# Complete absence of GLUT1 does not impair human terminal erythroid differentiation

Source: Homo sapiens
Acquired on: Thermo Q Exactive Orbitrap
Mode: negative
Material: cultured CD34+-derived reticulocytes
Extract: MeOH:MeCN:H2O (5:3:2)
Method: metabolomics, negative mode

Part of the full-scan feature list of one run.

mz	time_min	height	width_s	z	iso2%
213.0762	3.49	9.3e3	5	-	-
68.9941	3.50	1.8e4	53	-	-
392.3195	3.50	9.1e3	2	-	-
297.1528	3.52	6.8e4	45	-	-
312.1720	3.52	3.3e4	46	-	-
266.1513	3.52	2.7e4	36	-	-
87.0184	3.52	8.9e3	3	-	-
144.0653	3.52	8.9e3	4	-	-
119.9455	3.52	1.5e4	29	-	-
199.0062	3.52	1.5e4	5	-	-
207.1051	3.53	7.8e3	7	-	-
156.9952	3.53	6.0e3	3	-	-
309.1743	3.54	2.3e4	36	-	-
843.5498	3.54	1.4e4	5	-	-
96.0075	3.54	1.1e4	9	-	-
832.6059	3.54	8.4e3	7	-	-
102.9553	3.54	6.7e3	2	-	-
180.0326	3.54	3.5e4	49	-	-
326.1875	3.54	3.4e4	39	-	-
287.9941	3.54	2.6e4	33	-	-
160.9102	3.54	1.5e4	29	-	-
138.8588	3.54	1.1e4	9	-	-
854.5905	3.54	9.6e3	6	1	-
568.3620	3.54	9.5e3	3	-	-
554.3012	3.54	9.5e3	6	-	-
130.0495	3.54	8.8e3	8	-	-
202.9696	3.54	8.7e3	22	-	-
111.0073	3.54	8.2e3	4	-	-
342.1768	3.55	4.0e4	18	-	-
393.2961	3.55	1.5e4	20	-	-
846.5633	3.55	1.0e4	12	-	-
125.8986	3.56	3.0e4	6	-	-
513.3564	3.56	2.6e4	7	-	-
279.1633	3.56	1.2e4	41	-	-
850.4683	3.56	1.1e4	4	-	-
830.5918	3.56	1.0e4	2	-	-
299.1494	3.56	1.0e4	8	-	-
535.3494	3.56	1.0e4	3	-	-
539.3253	3.56	9.7e3	4	-	-
739.5378	3.56	9.5e3	3	-	-
681.5799	3.56	8.9e3	5	-	-
144.0442	3.56	8.9e3	6	-	-
205.1590	3.56	8.7e3	6	-	-
615.3605	3.56	8.6e3	3	-	-
179.9879	3.56	7.9e3	8	-	-
561.4372	3.56	7.5e3	5	-	-
227.1284	3.56	7.5e3	5	-	-
677.2955	3.57	2.6e4	3	-	-
609.3928	3.57	2.1e4	3	-	-
846.6222	3.57	1.3e4	24	-	-
829.5734	3.57	9.4e3	15	-	-
860.5443	3.57	8.9e3	8	-	-
181.0245	3.57	8.7e3	3	-	-
611.3874	3.57	8.3e3	2	-	-
163.0421	3.58	1.0e4	9	-	-
790.5384	3.58	1.0e4	3	-	-
143.0336	3.58	9.0e3	6	-	-
110.8975	3.58	9.0e3	15	-	-
150.0006	3.58	7.8e3	3	-	-
227.1647	3.58	6.7e3	4	-	-
136.8618	3.58	4.4e4	21	-	-
583.3787	3.58	1.4e4	3	-	-
161.0444	3.58	8.4e3	7	-	-
98.9703	3.58	6.3e3	3	-	-
744.1401	3.61	1.0e4	3	-	-
211.1332	3.61	7.9e3	3	-	-
125.8986	3.61	3.4e4	3	-	-
175.0421	3.62	7.3e3	2	-	-
515.2139	3.63	3.3e4	3	1	-
409.3110	3.63	3.0e4	3	-	-
551.1907	3.63	2.7e4	2	1	-
160.9367	3.63	8.4e3	5	-	-
125.8982	3.64	4.1e4	5	-	-
756.5290	3.64	7.7e3	6	-	-
315.1449	3.64	6.2e3	4	-	-
719.1492	3.65	1.9e4	6	1	-
257.9388	3.65	1.5e4	5	-	-
369.3009	3.65	9.3e3	2	-	-
187.1330	3.66	7.6e3	2	-	-
116.8927	3.66	7.5e3	5	-	-
425.3638	3.66	1.4e4	4	-	-
131.0156	3.66	8.7e3	5	-	-
125.8988	3.67	4.9e4	5	-	-
237.0979	3.67	5.0e4	13	-	-
100.9660	3.67	3.6e4	47	-	-
497.0927	3.67	1.7e4	20	-	-
100.9243	3.67	1.1e4	12	-	-
282.2517	3.68	1.5e4	4	-	-
215.1282	3.68	1.4e4	6	-	-
654.4614	3.69	4.2e4	5	-	-
185.1537	3.69	2.7e4	12	-	-
175.0785	3.69	2.3e4	6	-	-
150.9876	3.69	2.3e4	7	-	-
786.6724	3.69	2.3e4	5	-	-
221.0811	3.69	2.2e4	9	-	-
253.0931	3.69	1.9e4	3	-	-
343.2671	3.69	1.9e4	4	-	-
426.1868	3.69	1.6e4	3	-	-
408.2677	3.69	1.5e4	4	-	-
150.0007	3.69	1.3e4	4	-	-
